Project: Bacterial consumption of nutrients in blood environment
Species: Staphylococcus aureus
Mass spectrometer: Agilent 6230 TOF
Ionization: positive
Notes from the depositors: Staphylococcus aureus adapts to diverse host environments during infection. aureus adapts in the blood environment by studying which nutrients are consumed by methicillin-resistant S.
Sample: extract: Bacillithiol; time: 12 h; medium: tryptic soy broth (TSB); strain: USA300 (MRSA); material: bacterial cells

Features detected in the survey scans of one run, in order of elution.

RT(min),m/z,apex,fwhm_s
9.85,315.152,1.8e4,17
9.85,749.297,1.6e4,68
9.85,138.099,1.5e4,22
9.85,803.234,1.5e4,27
9.85,273.169,1.0e4,21
9.85,279.071,6.7e3,18
9.85,339.212,6.5e3,36
9.87,298.134,2.7e4,16
9.87,341.036,1.1e4,132
9.87,296.153,9.5e3,11
9.87,264.113,7.9e3,45
9.87,209.112,6.0e3,11
9.88,304.125,8.8e3,45
9.88,299.142,6.8e3,11
9.90,925.398,1.3e4,75
9.90,430.250,9.7e3,243
9.90,400.317,8.9e3,72
9.90,750.302,8.7e3,68
9.90,154.064,8.3e3,8
9.90,310.208,8.1e3,61
9.90,397.225,7.0e3,11
9.90,329.293,6.4e3,18
9.90,444.342,6.3e3,36
9.92,354.233,2.0e4,66
9.92,471.225,1.2e4,17
9.92,659.071,7.6e3,83
9.92,454.222,5.9e3,67
9.92,222.157,5.9e3,8
9.92,661.069,5.9e3,86
9.92,473.233,5.9e3,12
9.93,136.129,7.2e3,133
9.93,1046.399,6.8e3,70
9.93,451.216,6.4e3,30
9.93,299.137,6.2e3,9
9.95,354.146,3.1e4,12
9.95,629.298,1.6e4,76
9.95,69.044,9.3e3,64
9.95,419.049,6.4e3,63
9.95,481.275,5.8e3,56
9.97,267.186,1.5e4,28
9.97,312.236,1.3e4,66
9.97,144.984,1.1e4,141
9.97,522.307,5.7e3,9
9.98,269.110,9.7e3,84
9.98,393.214,8.1e3,65
9.98,214.116,6.5e3,13
9.98,365.194,6.5e3,37
9.98,174.134,6.4e3,12
9.98,422.237,6.3e3,46
9.98,761.372,6.2e3,152
9.98,327.211,6.1e3,15
10.00,361.201,9.9e3,5
10.00,385.166,7.9e3,75
10.00,1133.446,6.5e3,74
10.00,293.181,6.0e3,42
10.00,539.324,5.7e3,26
10.02,298.090,2.5e4,14
10.02,313.197,1.1e4,11
10.02,115.087,9.3e3,57
10.02,802.515,8.2e3,50
10.03,196.110,4.6e4,15
10.03,173.131,2.4e4,17
10.03,299.054,7.8e3,30
10.03,580.319,6.8e3,142
10.03,203.086,6.6e3,11
10.05,585.273,1.6e4,74
10.05,394.243,7.3e3,10
10.05,212.138,6.2e3,6
10.05,372.131,6.0e3,35
10.07,217.111,2.0e4,64
10.07,210.119,1.4e4,68
10.07,190.147,1.1e4,28
10.07,473.110,6.9e3,60
10.07,298.215,5.7e3,11
10.08,132.138,4.5e4,74
10.08,90.091,3.6e4,39
10.08,498.270,1.6e4,12
10.08,188.205,7.9e3,132
10.08,823.220,7.7e3,78
10.08,344.231,6.5e3,15
10.08,1090.424,5.8e3,76
10.10,561.238,1.7e4,58
10.10,769.156,1.2e4,81
10.10,82.945,9.5e3,143
10.10,825.219,6.8e3,78
10.10,630.304,6.6e3,75
10.10,170.156,6.1e3,84
10.10,214.114,5.9e3,15
10.12,371.126,2.1e4,49
10.12,133.126,1.5e4,43
10.12,507.226,1.2e4,56
10.12,397.173,9.8e3,7
10.12,242.149,9.5e3,32
10.12,969.423,8.4e3,80
10.12,451.225,7.7e3,25
10.12,473.351,7.2e3,82
10.12,497.237,6.9e3,60
10.12,339.211,6.7e3,22
10.12,192.130,6.6e3,15
10.12,575.417,5.7e3,105
10.13,399.315,3.4e4,72
10.13,837.346,2.2e4,73
10.13,417.047,1.4e4,61
10.13,465.259,8.0e3,62
10.13,250.183,7.6e3,39
10.13,413.329,7.6e3,28
10.13,397.224,7.6e3,7
10.13,957.346,7.5e3,67
10.13,1002.374,6.6e3,69
10.13,356.291,6.1e3,61
10.13,726.464,5.7e3,33
10.15,673.324,1.3e4,78
10.15,343.235,1.3e4,10
10.15,1045.396,1.0e4,70
10.15,403.209,6.8e3,63
10.15,144.131,6.7e3,6
10.15,538.391,6.7e3,16
10.15,191.053,6.4e3,72
10.17,453.217,1.8e4,66
10.17,824.319,9.0e3,53
10.17,113.107,8.6e3,53
10.17,1089.421,8.4e3,74
10.17,310.158,8.2e3,10
10.17,436.216,6.9e3,49
10.17,318.240,6.8e3,36
10.17,215.131,6.1e3,21
10.17,377.202,5.9e3,56
10.18,226.158,2.4e4,14
10.18,244.207,2.0e4,14
10.18,265.184,1.4e4,34
10.18,767.158,1.4e4,84
10.18,430.169,1.4e4,43
10.18,711.097,1.2e4,81
10.18,429.325,1.1e4,102
10.18,471.113,1.1e4,59
10.18,560.526,9.4e3,44
10.18,258.040,7.5e3,126
10.18,394.248,7.4e3,76
10.20,266.182,2.0e4,11
10.20,713.094,9.8e3,83
10.20,232.137,8.7e3,9
10.20,437.245,7.1e3,59
10.20,444.343,7.1e3,53
10.20,353.132,6.5e3,48
10.20,252.151,5.9e3,10
10.22,379.178,3.7e4,12
10.22,78.091,2.4e4,163
10.22,278.217,1.4e4,154
10.22,121.975,1.2e4,144
10.22,882.377,9.9e3,74
10.22,587.280,7.9e3,245
10.22,769.307,7.7e3,44
10.22,399.252,7.5e3,36
10.22,562.248,6.7e3,55
10.22,408.320,6.6e3,44
10.22,849.719,6.0e3,9
10.22,409.196,5.9e3,47
10.22,522.316,5.8e3,20
10.23,489.216,5.0e4,57
10.23,86.060,8.4e3,59
10.23,431.176,8.0e3,42
10.23,199.996,7.8e3,60
10.23,209.119,7.0e3,5
10.23,458.224,6.5e3,14
10.23,393.299,5.8e3,25
10.25,194.122,3.1e4,68
10.25,406.336,2.4e4,41
10.25,173.079,2.4e4,56
10.25,355.288,2.3e4,60
10.25,559.523,2.3e4,46
10.25,415.049,2.1e4,62
10.25,457.210,1.8e4,13
10.25,185.119,1.5e4,70
10.25,412.153,1.5e4,47
10.25,358.988,1.2e4,68
10.25,421.241,1.2e4,57
10.25,249.142,1.2e4,14
10.25,838.350,1.2e4,72
10.25,447.179,9.4e3,39
10.25,360.985,8.0e3,67
10.25,369.297,6.6e3,34
10.25,316.229,5.6e3,36
10.27,435.207,2.5e4,53
10.27,385.299,1.3e4,72
10.27,143.069,1.1e4,68
10.27,1001.370,1.0e4,68
10.27,389.143,9.5e3,33
10.27,310.205,8.2e3,16
10.27,206.069,8.0e3,68
10.27,437.249,6.8e3,14
10.27,277.207,6.2e3,14
10.27,456.953,5.9e3,83
10.27,329.293,5.8e3,18
10.28,823.315,1.9e4,50
10.28,588.416,1.2e4,14
10.28,350.333,1.1e4,179
10.28,717.348,1.0e4,77
10.28,61.051,1.0e4,59
10.28,212.144,9.8e3,20
10.28,250.175,8.3e3,11
10.28,192.126,7.4e3,16
10.28,182.018,7.2e3,143
10.28,318.244,7.0e3,7
10.28,458.219,6.5e3,11
10.30,537.399,2.2e4,38
10.30,747.642,1.8e4,13
10.30,356.106,9.5e3,11
10.30,398.995,9.4e3,113
10.30,220.149,8.8e3,21
10.30,729.576,7.6e3,10
10.30,197.036,7.5e3,142
10.30,407.339,7.3e3,40
10.30,224.114,5.8e3,18
10.30,342.125,5.7e3,44
10.32,793.321,2.1e4,72
10.32,881.372,1.8e4,75
10.32,341.271,9.4e3,51
10.32,322.193,7.6e3,58
10.32,130.094,7.3e3,74
10.32,680.480,7.3e3,164
10.33,356.197,4.4e4,12
10.33,545.514,2.5e4,17
10.33,255.096,1.3e4,6
10.33,429.171,1.1e4,50
10.33,144.137,1.0e4,20
10.33,322.189,8.4e3,16
10.33,441.221,7.6e3,14
10.33,455.218,6.1e3,9
10.35,225.102,2.9e4,10
10.35,443.341,2.4e4,114
10.35,929.714,5.8e3,8
10.37,440.209,2.8e4,8
10.37,452.231,1.5e4,10
10.37,926.403,7.6e3,85
10.38,180.020,1.9e4,144
10.38,379.010,9.3e3,129
10.38,531.392,8.0e3,100
10.38,397.223,7.3e3,12
10.38,719.509,5.8e3,6
10.40,384.158,3.9e4,107
10.40,80.948,2.5e4,144
10.40,645.536,1.6e4,11
10.40,740.633,1.5e4,8
10.40,762.614,1.5e4,8
10.40,163.004,1.5e4,142
10.40,352.169,1.1e4,4
10.40,395.176,7.3e3,9
10.40,697.526,7.2e3,8
10.40,679.580,7.1e3,9
10.42,230.151,8.6e3,11
10.42,457.356,6.7e3,79
10.43,400.992,7.0e3,94
10.45,148.125,1.2e4,34
10.48,377.012,1.3e4,111
10.50,487.366,1.1e4,98
10.52,130.090,8.1e3,22
10.53,477.452,3.6e4,9
10.53,342.213,2.5e4,31
10.53,135.116,7.9e3,35
10.57,135.119,8.7e3,81
10.57,520.350,5.8e3,30
10.60,241.209,5.7e3,24
10.62,270.209,2.8e4,18
10.65,364.197,6.6e3,14
10.67,253.219,1.0e4,12
10.75,61.082,8.1e3,105
10.78,250.217,9.0e3,25
10.83,362.304,8.0e3,13
10.85,332.192,8.9e3,10
10.85,403.025,6.5e3,131
10.85,329.294,5.9e3,21
10.85,354.171,5.7e3,6
10.87,425.008,6.0e3,117
10.88,369.196,9.6e3,7
10.88,199.135,7.9e3,12
10.90,377.165,2.8e4,5
10.90,138.991,8.6e3,144
10.92,508.254,1.7e4,6
10.92,407.154,1.1e4,4
10.92,381.044,1.0e4,123
10.92,487.425,7.1e3,5
10.92,312.118,6.3e3,4
10.92,438.222,6.0e3,4
10.92,321.146,6.0e3,6
10.93,202.220,7.5e3,76
10.95,298.120,1.8e4,5
10.95,208.112,8.8e3,6
10.95,165.146,7.4e3,25
10.95,344.225,5.8e3,23
10.97,253.158,5.1e4,7
10.97,177.143,3.0e4,22
10.97,399.400,2.9e4,6
10.97,257.156,2.2e4,19
10.97,284.169,1.5e4,4
10.97,83.055,1.5e4,64
10.97,423.210,1.2e4,5
10.97,830.676,1.0e4,14
10.97,574.100,8.3e3,40
10.97,582.067,7.7e3,46
10.98,448.199,2.4e4,7
10.98,723.591,1.7e4,7
10.98,440.221,1.2e4,41
10.98,623.555,7.4e3,21
11.00,156.046,3.0e4,26
11.00,691.617,2.5e4,22
11.00,245.064,1.7e4,6
11.00,461.182,1.3e4,4
11.00,307.180,1.2e4,7
11.00,448.258,1.2e4,53
11.00,549.089,6.9e3,20
11.00,596.082,6.8e3,44
11.00,295.209,5.8e3,9
11.02,210.118,1.7e4,46
11.02,713.599,1.6e4,26
11.02,507.226,1.0e4,95
11.02,265.183,9.8e3,35
11.02,188.143,9.0e3,8
11.02,579.299,6.8e3,8
11.02,465.255,6.3e3,43
11.03,150.131,3.5e4,81
11.03,284.081,2.7e4,7
11.03,385.186,1.8e4,7
11.03,185.124,1.5e4,18
11.03,560.085,1.0e4,42
11.03,393.214,8.7e3,53
11.03,172.103,8.7e3,7
11.03,312.121,6.7e3,11
11.03,206.069,5.7e3,42
11.05,156.116,1.5e4,8
11.05,178.130,1.0e4,41
11.05,142.096,9.3e3,52
11.05,281.170,9.1e3,15
11.05,439.236,8.6e3,6
11.05,336.202,8.2e3,9
11.05,256.053,7.9e3,44
11.05,399.203,6.9e3,11
11.05,312.230,6.2e3,27
11.07,282.125,3.7e4,6
11.07,237.097,2.1e4,5
11.07,158.967,1.5e4,65
11.07,479.213,6.5e3,70
11.07,419.370,6.5e3,4
11.07,184.099,6.2e3,14
11.08,353.162,5.0e4,7
11.08,395.174,3.9e4,10
11.08,216.176,2.8e4,8
11.08,238.157,1.0e4,8
11.08,396.183,7.1e3,9
11.10,90.091,3.1e4,97
11.10,230.147,1.4e4,24
11.10,496.252,1.3e4,5
11.10,279.152,1.3e4,5
11.10,199.129,1.2e4,29
11.10,497.247,5.9e3,4
11.10,226.957,5.7e3,64
11.12,355.287,1.4e4,95
11.12,717.313,1.1e4,4
11.12,387.255,1.1e4,7
11.12,803.233,1.0e4,42
11.12,228.142,7.4e3,58
11.12,378.192,7.3e3,20
11.12,388.259,6.9e3,17
11.12,323.181,6.9e3,15
11.13,486.397,9.7e3,6
11.13,510.272,8.4e3,5
11.13,400.161,6.9e3,14
11.15,355.141,1.5e4,5
11.15,371.126,1.5e4,53
11.15,430.168,1.0e4,49
11.15,389.269,9.9e3,13
11.15,429.172,8.3e3,14
11.15,288.197,7.0e3,9
11.15,312.128,6.2e3,5
11.17,173.079,2.0e4,54
11.17,320.142,1.5e4,24
11.17,424.196,1.2e4,6
11.17,311.166,9.9e3,4
11.17,411.206,8.7e3,9
11.17,213.119,6.1e3,20
11.17,567.291,6.0e3,13
11.18,445.370,3.0e4,5
11.18,467.352,2.7e4,5
11.18,196.147,1.7e4,9
11.18,149.067,1.3e4,75
11.18,492.356,1.2e4,5
11.18,86.060,1.1e4,45
11.18,470.376,1.1e4,8
11.18,143.069,1.0e4,61
11.18,321.147,1.0e4,31
11.18,777.452,8.0e3,7
11.18,584.431,6.8e3,5
11.20,484.336,3.2e4,7
11.20,217.110,1.7e4,59
11.20,945.671,1.1e4,6
11.20,495.330,8.5e3,5
11.20,923.689,8.4e3,5
11.20,348.244,5.7e3,9
11.22,184.148,4.6e4,10
11.22,302.213,4.1e4,7
11.22,277.173,2.4e4,9
